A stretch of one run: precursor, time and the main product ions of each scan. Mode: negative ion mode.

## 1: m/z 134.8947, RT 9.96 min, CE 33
{134.8947, 100} {66.0098, 14} {108.0315, 6} {93.0209, 5} {99.9260, 3} {51.9638, 2} {57.8891, 2} {117.0087, 2}

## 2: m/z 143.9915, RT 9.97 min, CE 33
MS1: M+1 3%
{61.9884, 100} {99.9259, 4} {117.0208, 3} {83.8753, 2}

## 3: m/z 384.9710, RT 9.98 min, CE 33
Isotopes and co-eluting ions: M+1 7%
{202.0788, 100} {203.0869, 58} {168.9892, 34} {201.0710, 21} {195.8053, 5} {202.0577, 3}

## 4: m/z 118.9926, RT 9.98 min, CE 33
{76.9701, 100} {94.9807, 19} {66.0097, 18} {118.9939, 16} {101.0064, 14} {60.9751, 11} {92.0129, 8} {117.0020, 4} {61.9885, 3}

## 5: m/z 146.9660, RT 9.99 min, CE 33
{61.9884, 100} {146.9660, 13}

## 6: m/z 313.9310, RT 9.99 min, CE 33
{202.0788, 100} {61.9884, 81} {203.0864, 55} {201.0715, 21} {79.9057, 4}

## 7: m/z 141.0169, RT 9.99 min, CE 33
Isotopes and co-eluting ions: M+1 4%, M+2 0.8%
{59.0138, 100} {141.0169, 10}

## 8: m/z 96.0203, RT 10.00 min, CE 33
{96.0204, 100} {78.9590, 4} {77.9698, 3}

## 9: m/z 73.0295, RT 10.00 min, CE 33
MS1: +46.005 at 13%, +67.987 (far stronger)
{73.0295, 100} {52.1535, 3} {60.9544, 2} {63.4360, 2}

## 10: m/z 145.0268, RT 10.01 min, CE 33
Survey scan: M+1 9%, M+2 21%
{145.0269, 100} {66.0099, 10} {61.9885, 6}

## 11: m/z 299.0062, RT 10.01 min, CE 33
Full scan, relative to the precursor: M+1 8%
{202.0788, 100} {203.0867, 51} {217.0030, 38} {201.0714, 21} {59.0139, 20} {200.9530, 4} {275.8918, 3} {99.9947, 3} {244.0875, 3} {52.9875, 3} {295.0013, 3}

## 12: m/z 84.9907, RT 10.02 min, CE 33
{84.9908, 100} {57.9934, 7}

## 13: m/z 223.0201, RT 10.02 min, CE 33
{202.0788, 100} {203.0864, 53} {59.0139, 33} {141.0168, 28} {201.0714, 16} {78.9193, 4} {80.9176, 3} {74.9911, 3} {61.9885, 3}

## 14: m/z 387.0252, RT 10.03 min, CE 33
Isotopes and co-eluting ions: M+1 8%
{202.0788, 100} {203.0867, 59} {141.0170, 39} {59.0139, 23} {201.0708, 19} {305.0234, 8} {223.0203, 7} {202.0541, 4} {297.1796, 3}

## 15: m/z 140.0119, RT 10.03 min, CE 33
{78.9591, 100} {59.0138, 95} {140.0117, 29} {125.9562, 3}

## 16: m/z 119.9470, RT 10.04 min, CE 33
{93.0207, 100} {61.9884, 34} {66.0098, 15} {119.9471, 6}

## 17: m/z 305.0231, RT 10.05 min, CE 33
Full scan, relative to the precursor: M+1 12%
{202.0788, 100} {203.0868, 50} {141.0171, 27} {59.0138, 23} {201.0714, 16} {272.0874, 4} {143.0466, 4} {128.0358, 4} {142.0112, 2}

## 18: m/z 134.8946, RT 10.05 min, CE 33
{134.8946, 100} {66.0097, 24} {108.0315, 16} {93.0205, 10} {92.0256, 3} {99.9260, 3} {71.9463, 1}

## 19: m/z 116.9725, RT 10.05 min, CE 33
{99.9257, 100} {90.0096, 21} {73.0296, 20} {116.9727, 10} {59.0139, 10}

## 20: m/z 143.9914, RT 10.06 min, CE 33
{61.9884, 100} {99.9259, 3} {117.0207, 3} {143.9920, 2}

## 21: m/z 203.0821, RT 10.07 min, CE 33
{59.0139, 100} {201.0710, 32} {109.9041, 7}

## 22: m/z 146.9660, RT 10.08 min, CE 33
{61.9883, 100} {146.9660, 13}

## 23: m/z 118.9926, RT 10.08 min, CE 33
{76.9700, 100} {118.9936, 23} {66.0097, 21} {94.9806, 20} {101.0064, 12} {60.9752, 10} {92.0130, 10} {117.0016, 4} {92.0260, 3} {70.9654, 3} {104.0528, 2} {72.9405, 2} {51.0615, 2}

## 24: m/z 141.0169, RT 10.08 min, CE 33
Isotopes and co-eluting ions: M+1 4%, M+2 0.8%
{59.0139, 100} {141.0170, 10}

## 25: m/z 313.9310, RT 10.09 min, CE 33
{202.0788, 100} {61.9884, 75} {203.0867, 55} {201.0716, 16}

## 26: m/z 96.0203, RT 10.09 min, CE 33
{96.0204, 100} {78.9590, 6} {77.9697, 2}

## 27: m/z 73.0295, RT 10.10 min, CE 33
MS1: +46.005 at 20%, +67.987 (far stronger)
{73.0295, 100} {72.9931, 22}

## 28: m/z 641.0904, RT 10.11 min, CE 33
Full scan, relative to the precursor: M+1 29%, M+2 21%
{202.0788, 100} {203.0863, 49} {543.0537, 46} {94.9973, 25} {201.0712, 17} {641.0925, 14} {105.0183, 9} {173.0253, 8} {367.0269, 5} {202.0542, 4} {93.0016, 4}

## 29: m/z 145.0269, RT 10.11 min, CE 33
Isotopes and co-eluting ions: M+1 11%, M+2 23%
{145.0269, 100} {66.0099, 8} {61.9883, 6} {71.0504, 5} {77.0241, 4} {69.9692, 4} {90.0110, 3}

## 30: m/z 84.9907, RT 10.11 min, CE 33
{84.9907, 100} {57.9933, 7} {64.3454, 2} {56.7212, 2} {72.6350, 2} {65.5454, 2}

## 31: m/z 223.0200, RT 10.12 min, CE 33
{202.0788, 100} {203.0864, 53} {59.0139, 37} {141.0169, 23} {201.0714, 20} {74.9910, 6} {151.0434, 5} {101.9393, 4} {127.1527, 4} {55.9788, 4} {202.0569, 3}

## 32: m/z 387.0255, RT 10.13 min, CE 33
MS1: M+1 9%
{202.0788, 100} {141.0172, 43} {203.0869, 41} {59.0138, 27} {201.0708, 10} {305.0225, 8} {223.0208, 8} {276.9239, 4} {221.1991, 3}

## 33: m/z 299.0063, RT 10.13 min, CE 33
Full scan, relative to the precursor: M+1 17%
{202.0788, 100} {203.0866, 47} {217.0034, 44} {59.0138, 20} {201.0716, 16} {174.9931, 7} {78.9593, 6} {90.9471, 4} {73.9748, 4}

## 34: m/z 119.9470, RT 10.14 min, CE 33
{93.0207, 100} {61.9884, 34} {66.0098, 13} {119.9471, 7}

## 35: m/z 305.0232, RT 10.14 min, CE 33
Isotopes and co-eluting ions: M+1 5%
{202.0788, 100} {203.0864, 46} {141.0170, 36} {59.0137, 31} {201.0710, 9} {272.0887, 6} {143.0457, 5} {223.0213, 4} {123.9660, 3} {50.9649, 3}

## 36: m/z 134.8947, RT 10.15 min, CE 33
{134.8947, 100} {66.0098, 21} {108.0316, 17} {93.0207, 13} {99.9258, 4} {92.0253, 2}

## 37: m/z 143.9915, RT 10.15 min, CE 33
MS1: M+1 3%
{61.9884, 100} {117.0206, 4} {99.9261, 4} {143.9921, 3}

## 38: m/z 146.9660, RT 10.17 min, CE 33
{61.9884, 100} {146.9661, 12}

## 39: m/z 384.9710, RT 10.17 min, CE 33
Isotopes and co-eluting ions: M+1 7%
{202.0788, 100} {203.0866, 43} {168.9886, 30} {201.0716, 22} {384.9688, 3}

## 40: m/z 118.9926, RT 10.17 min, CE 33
{76.9700, 100} {94.9806, 18} {118.9940, 16} {66.0097, 16} {101.0063, 11} {60.9752, 10} {92.0129, 7} {117.0013, 5} {93.0208, 4} {61.9884, 3}

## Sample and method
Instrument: Thermo Orbitrap Exploris 120
Study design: Tests whether loss of TIGAR in intestinal epithelium changes glycolysis and pentose phosphate pathway metabolites in mouse colon. Colon tissue from floxed control and epithelium-specific TIGAR knockout mice was compared with and without DSS-induced colitis, 3 mice per group.
Run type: pooled QC
Sample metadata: material: Colon; chromatography: HILIC; ACQUITY UPLC BEH Amide (150 x 2.1 mm, 1.7 μm)
Study: The colon tissues from TIGARf/f mice,DSS-induced TIGARf/f mice,TIGARf/fVil1-Cre mice and DSS-induced TIGARf/fVil1-Cre mice
Repository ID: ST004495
